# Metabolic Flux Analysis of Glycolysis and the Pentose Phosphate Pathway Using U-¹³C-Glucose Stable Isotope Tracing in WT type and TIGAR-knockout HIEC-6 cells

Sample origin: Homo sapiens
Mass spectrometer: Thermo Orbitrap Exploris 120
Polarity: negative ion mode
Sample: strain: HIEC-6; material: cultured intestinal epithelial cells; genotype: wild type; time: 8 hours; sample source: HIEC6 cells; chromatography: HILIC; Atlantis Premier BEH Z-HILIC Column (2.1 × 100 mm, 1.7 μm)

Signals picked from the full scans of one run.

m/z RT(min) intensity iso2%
92.9280 0.04 2.8e5 -
119.9470 0.05 4.5e5 -
168.9894 0.06 8.2e5 -
118.9269 0.06 2.9e5 -
194.9058 0.07 1.7e6 -
136.8917 0.07 1.4e6 -
146.9660 0.07 7.1e5 -
168.9894 0.08 8.3e5 -
114.9493 0.09 3.0e5 -
118.9269 0.09 3.0e5 -
92.9280 0.10 2.9e5 -
114.9342 0.11 4.7e5 -
114.9341 0.12 5.5e5 -
159.9392 0.12 5.9e5 -
85.0043 0.12 2.9e5 -
117.9287 0.13 1.1e6 -
137.8919 0.14 1.8e5 -
146.9659 0.14 7.3e5 -
142.9250 0.14 3.5e5 -
118.9269 0.14 3.2e5 -
141.0169 0.15 1.2e6 -
168.9894 0.15 8.2e5 -
114.9493 0.15 2.6e5 -
117.9287 0.16 1.2e6 -
114.9341 0.16 5.8e5 -
161.9136 0.17 2.6e5 -
159.9392 0.17 5.7e5 -
142.9249 0.17 3.6e5 -
92.9280 0.17 2.7e5 -
144.8664 0.17 2.2e5 -
92.9280 0.20 2.6e5 -
146.9660 0.20 7.6e5 -
159.9392 0.20 5.3e5 -
117.9287 0.22 1.2e6 -
146.9659 0.22 6.7e5 -
114.9493 0.22 2.8e5 -
118.9269 0.24 2.9e5 -
159.9392 0.24 5.6e5 -
165.8373 0.24 5.3e5 -
161.9136 0.24 2.3e5 -
168.9893 0.25 8.7e5 -
146.9660 0.26 6.8e5 -
118.9269 0.26 2.8e5 -
132.9002 0.26 2.6e5 -
190.8592 0.26 2.0e5 -
194.9058 0.27 1.6e6 -
165.8373 0.27 5.4e5 -
119.9470 0.27 5.0e5 -
92.9280 0.29 2.7e5 -
161.9136 0.29 2.3e5 -
168.9894 0.29 8.6e5 -
146.9660 0.29 7.1e5 -
132.9002 0.30 2.1e5 -
116.9725 0.31 1.9e5 -
142.9249 0.32 3.5e5 -
117.9287 0.33 1.2e6 -
159.9392 0.33 7.7e5 -
142.9249 0.34 4.7e5 -
407.2955 0.34 2.0e5 -
443.2473 0.34 2.7e5 -
242.1762 0.34 2.5e5 -
865.5024 0.34 1.6e6 -
489.2775 0.34 9.4e5 -
159.9392 0.34 7.4e5 -
388.1554 0.34 7.1e5 -
91.0221 0.34 4.9e5 -
555.2855 0.34 3.8e5 -
573.2078 0.34 3.5e5 -
343.1703 0.34 3.4e5 -
297.0471 0.34 2.9e5 -
190.8592 0.34 2.8e5 -
433.1405 0.34 2.6e5 -
186.1136 0.34 2.2e5 -
141.0169 0.35 1.5e6 -
389.2908 0.35 1.5e6 -
434.2660 0.35 9.5e5 -
410.2216 0.35 8.5e5 31
848.5346 0.35 7.2e5 29
277.1661 0.35 6.9e5 -
819.5181 0.35 5.9e5 21
301.1661 0.35 5.6e5 -
132.9002 0.35 4.9e5 -
205.1597 0.35 4.6e5 -
114.9493 0.35 4.3e5 -
413.1970 0.35 3.8e5 -
841.5024 0.35 3.6e5 -
860.5346 0.35 3.2e5 -
839.4866 0.35 3.2e5 -
375.2422 0.35 2.2e5 -
390.2398 0.35 2.0e5 -
163.8403 0.35 1.1e6 -
135.8948 0.35 1.1e6 33
165.8373 0.35 1.0e6 -
457.2263 0.35 8.3e5 -
250.1449 0.35 6.5e5 -
118.9269 0.35 4.9e5 -
144.8664 0.35 3.8e5 -
483.2225 0.35 2.7e5 -
843.5175 0.35 2.1e5 -
146.8634 0.35 2.0e5 -
192.8563 0.35 1.8e5 -
114.9341 0.36 6.9e5 -
455.1912 0.36 4.3e5 -
167.8344 0.36 3.6e5 -
297.2800 0.36 3.2e5 -
449.1738 0.36 2.9e5 -
85.0043 0.36 2.8e5 -
817.5024 0.36 2.4e5 -
513.1223 0.36 2.4e5 -
460.2238 0.36 2.1e5 -
658.5166 0.36 1.6e6 11
293.1797 0.36 1.2e6 -
224.0279 0.36 8.0e5 -
311.2956 0.36 7.3e5 -
309.2800 0.36 6.1e5 -
211.1339 0.36 6.1e5 -
73.0295 0.36 3.9e5 -
447.2705 0.36 2.5e5 -
341.2227 0.36 2.4e5 -
240.0593 0.36 2.3e5 -
465.2890 0.36 2.3e5 -
239.0597 0.37 1.2e6 -
168.9894 0.37 9.9e5 -
697.4685 0.37 7.9e5 -
225.0252 0.37 5.1e5 -
613.5411 0.37 4.2e5 -
585.5097 0.37 3.1e5 -
223.1340 0.37 3.0e5 -
383.1896 0.37 3.0e5 -
407.1874 0.37 2.8e5 -
561.4864 0.37 1.1e6 -
669.4370 0.37 9.9e5 -
395.2438 0.37 6.9e5 -
838.5601 0.37 6.5e5 -
589.5179 0.37 4.1e5 -
224.0317 0.37 3.3e5 -
307.2643 0.37 3.3e5 -
381.2411 0.37 2.9e5 -
295.2643 0.37 2.7e5 -
373.0451 0.37 2.5e5 -
656.5010 0.37 2.4e5 -
70.8164 0.37 2.4e5 -
381.2316 0.37 2.1e5 -
489.3254 0.37 2.0e5 -
320.2206 0.37 2.0e5 -
538.4116 0.37 1.9e5 -
410.1619 0.37 1.7e5 -
866.5917 0.38 1.6e6 -
267.2329 0.38 1.6e6 -
279.1636 0.38 1.4e6 -
305.2486 0.38 1.3e6 -
309.1744 0.38 1.0e6 -
341.2696 0.38 9.7e5 -
266.1512 0.38 9.1e5 -
450.3588 0.38 7.9e5 -
845.6108 0.38 7.7e5 -
842.5917 0.38 7.6e5 -
864.5760 0.38 7.5e5 -
363.2517 0.38 7.4e5 -
289.0871 0.38 6.6e5 -
461.2940 0.38 4.2e5 -
341.1957 0.38 3.9e5 -
892.6068 0.38 3.5e5 -
294.1828 0.38 3.4e5 -
397.2265 0.38 3.3e5 -
795.5364 0.38 3.0e5 -
489.2128 0.38 3.0e5 -
821.6009 0.38 2.9e5 -
824.5812 0.38 2.9e5 -
331.2643 0.38 2.8e5 -
323.1898 0.38 2.6e5 -
210.1581 0.38 2.5e5 -
340.2100 0.38 2.4e5 -
431.2206 0.38 2.4e5 -
847.6197 0.38 2.2e5 -
459.2263 0.38 2.1e5 -
646.5781 0.38 2.0e5 -
312.2990 0.38 1.9e5 -
891.5940 0.38 1.8e5 -
850.5969 0.38 1.8e5 -
409.2361 0.38 1.7e5 -
155.0269 0.38 1.0e6 -
533.4551 0.38 9.1e5 -
157.0240 0.38 5.8e5 -
353.2098 0.38 4.5e5 -
171.1027 0.38 3.7e5 -
426.9679 0.38 3.4e5 -
267.1437 0.38 3.0e5 -
607.1649 0.38 2.4e5 -
347.2036 0.38 1.9e5 -
852.6116 0.38 1.8e5 -
814.5603 0.38 5.2e5 -
200.0120 0.38 4.4e5 -
298.1296 0.38 3.1e5 -
91.0301 0.38 3.1e5 -
120.0316 0.38 2.5e5 -
158.9410 0.38 2.2e5 -
774.5450 0.38 1.8e5 -
840.5761 0.39 1.7e6 -
338.2394 0.39 1.6e6 -
844.6075 0.39 1.5e6 -
249.1496 0.39 1.4e6 -
184.9843 0.39 1.2e6 -
422.3276 0.39 7.8e5 -
277.2173 0.39 6.7e5 -
432.1925 0.39 6.2e5 -
299.2017 0.39 5.1e5 -
302.2207 0.39 5.0e5 -
804.5763 0.39 4.8e5 -
355.1581 0.39 4.7e5 -
277.1445 0.39 4.6e5 -
431.1948 0.39 4.5e5 -
411.2389 0.39 4.5e5 -
353.2004 0.39 4.3e5 -
843.5947 0.39 4.2e5 -
166.0510 0.39 4.1e5 -
788.5234 0.39 2.8e5 -
802.5603 0.39 2.3e5 -
247.1704 0.39 2.0e5 -
441.2527 0.39 2.0e5 -
447.2156 0.39 2.0e5 -
765.5478 0.39 1.7e5 -
203.0866 0.39 1.8e6 -
722.5340 0.39 1.0e6 -
768.5184 0.39 7.3e5 -
201.0710 0.39 6.5e5 -
788.5448 0.39 5.9e5 -
748.5283 0.39 5.6e5 -
720.5186 0.39 4.6e5 -
794.5325 0.39 4.6e5 -
193.0870 0.39 4.1e5 -
697.3916 0.39 4.0e5 -
762.5290 0.39 4.0e5 -
158.0612 0.39 3.8e5 -
356.2627 0.39 3.6e5 -
239.2017 0.39 3.5e5 -
830.5916 0.39 3.4e5 -
793.5712 0.39 2.7e5 -
323.2204 0.39 2.5e5 -
720.4973 0.39 2.3e5 -
618.5467 0.39 1.8e5 -
799.5612 0.39 1.8e5 -
297.2435 0.40 1.6e6 -
690.4504 0.40 9.2e5 -
152.0353 0.40 6.2e5 -
354.2472 0.40 6.0e5 -
165.0409 0.40 5.6e5 -
370.2785 0.40 5.3e5 -
796.5502 0.40 4.5e5 -
748.5495 0.40 4.5e5 -
419.2391 0.40 4.3e5 -
846.6177 0.40 3.9e5 -
722.5129 0.40 3.9e5 -
251.2017 0.40 3.6e5 -
147.0452 0.40 3.3e5 -
149.0096 0.40 3.1e5 -
313.1917 0.40 2.5e5 -
129.0557 0.40 2.3e5 -
812.5450 0.40 1.8e5 -
393.1716 0.40 1.8e5 -
317.1394 0.40 1.8e5 -
390.2684 0.40 1.8e5 -
299.2592 0.40 9.7e5 -
149.0608 0.40 6.1e5 -
556.2681 0.40 5.8e5 -
299.0265 0.40 4.7e5 -
746.5129 0.40 4.5e5 -
433.3323 0.40 4.0e5 -
764.5235 0.40 3.7e5 -
764.5442 0.40 3.2e5 -
249.1861 0.40 3.0e5 -
890.5913 0.40 2.6e5 -
776.5443 0.40 2.5e5 -
309.1531 0.40 2.5e5 -
746.5342 0.40 2.4e5 -
692.4665 0.40 2.3e5 -
434.2371 0.40 2.0e5 -
580.2680 0.40 2.0e5 -
238.0721 0.40 1.9e5 -
388.2527 0.40 1.8e5 -
721.5015 0.40 1.8e5 -
342.2472 0.41 7.4e5 -
664.4348 0.41 5.8e5 -
283.1105 0.41 4.9e5 -
365.1394 0.41 4.4e5 -
225.1860 0.41 4.3e5 -
328.2313 0.41 4.1e5 -
309.2048 0.41 4.0e5 -
766.5387 0.41 3.9e5 -
481.1636 0.41 3.7e5 -
357.1496 0.41 2.7e5 -
762.5080 0.41 1.9e5 -
763.5323 0.41 1.8e5 -
213.1860 0.41 1.3e6 -
445.1869 0.41 4.3e5 -
734.4614 0.41 3.1e5 -
295.2280 0.41 3.0e5 -
275.1689 0.41 2.7e5 -
505.2079 0.41 2.1e5 -
582.2837 0.41 1.8e5 -
195.1391 0.42 1.2e6 -
135.0451 0.42 1.1e6 -
239.1289 0.42 8.4e5 -
150.0019 0.42 2.5e5 -
765.5267 0.42 1.9e5 -
708.4457 0.42 5.2e5 -
144.0455 0.42 4.0e5 -
101.0608 0.42 2.8e5 -
151.0401 0.42 2.1e5 -
616.4347 0.42 2.0e5 -
742.5392 0.42 1.7e5 -
269.2122 0.43 1.2e6 -
248.9733 0.43 3.4e5 -
197.0204 0.43 2.9e5 -
207.1390 0.43 3.6e5 -
277.1809 0.43 2.4e5 -
191.1805 0.43 2.4e5 -
255.1967 0.43 1.8e5 -
121.0295 0.43 1.4e6 -
235.1703 0.43 4.7e5 -
224.0565 0.43 4.3e5 -
185.1547 0.44 1.1e6 -
271.2279 0.44 1.1e6 -
225.0720 0.44 4.6e5 -
197.1547 0.44 3.4e5 -
233.1547 0.44 2.8e5 -
761.5818 0.45 7.1e5 -
369.0564 0.45 6.0e5 -
680.4144 0.45 2.2e5 -
759.5657 0.45 5.8e5 -
630.3413 0.46 8.1e5 -
84.9906 0.46 4.5e5 -
608.3571 0.46 3.0e5 -
230.9969 0.46 8.8e5 -
762.5850 0.46 3.0e5 -
353.0489 0.47 1.3e6 5
273.1272 0.47 7.5e5 -
277.1447 0.47 4.2e5 -
163.8403 0.47 4.0e5 -
201.0227 0.47 2.7e5 -
733.5504 0.47 2.7e5 -
241.0731 0.47 4.8e5 -
309.1704 0.47 3.2e5 -
582.3418 0.47 2.5e5 -
556.3050 0.47 2.2e5 -
87.0034 0.47 1.8e5 -
236.0963 0.48 3.3e5 -
162.9824 0.48 1.2e6 -
93.0094 0.48 2.1e5 -
117.9287 0.48 1.3e6 -
236.1054 0.48 9.7e5 -
159.9392 0.48 7.1e5 -
221.1547 0.48 5.6e5 -
165.8373 0.48 3.5e5 -
472.2188 0.48 2.5e5 -
393.1011 0.49 2.0e5 -
99.0087 0.49 3.1e5 -
610.2763 0.49 3.1e5 -
225.0076 0.49 2.4e5 -
554.2893 0.50 1.1e6 -
239.1263 0.50 3.4e5 -
98.9491 0.50 2.3e5 -
834.5295 0.50 1.8e5 -
414.2133 0.50 1.4e6 -
507.2922 0.50 2.6e5 -
608.3935 0.51 2.0e5 -
213.1496 0.51 2.8e5 -
887.5527 0.51 1.9e5 -
99.0087 0.52 2.8e5 -
172.0404 0.52 2.2e5 -
168.9894 0.52 8.4e5 -
506.2888 0.52 8.0e5 -
225.1496 0.52 1.8e5 -
269.1395 0.52 7.7e5 -
72.9931 0.52 1.9e5 -
538.3513 0.52 1.9e5 -
143.1078 0.53 1.5e6 -
558.3335 0.53 3.2e5 -
270.2074 0.53 2.6e5 -
504.2734 0.53 1.8e5 -
885.5500 0.53 9.4e5 -
273.1343 0.53 2.5e5 -
226.0179 0.53 1.9e5 -
203.0020 0.53 1.8e5 -
530.2894 0.53 1.7e5 -
526.2576 0.54 1.3e6 -
480.2732 0.54 9.6e5 -
883.5341 0.54 6.6e5 -
664.3813 0.54 3.2e5 -
583.3599 0.54 3.2e5 43
602.3465 0.54 1.5e6 -
297.1344 0.54 1.4e6 -
626.3463 0.54 1.3e6 -
628.3624 0.54 9.5e5 -
555.2726 0.54 9.2e5 -
604.3626 0.54 7.0e5 -
329.2334 0.54 5.9e5 -
628.1984 0.54 4.2e5 -
478.2576 0.54 3.6e5 -
509.2884 0.54 3.4e5 -
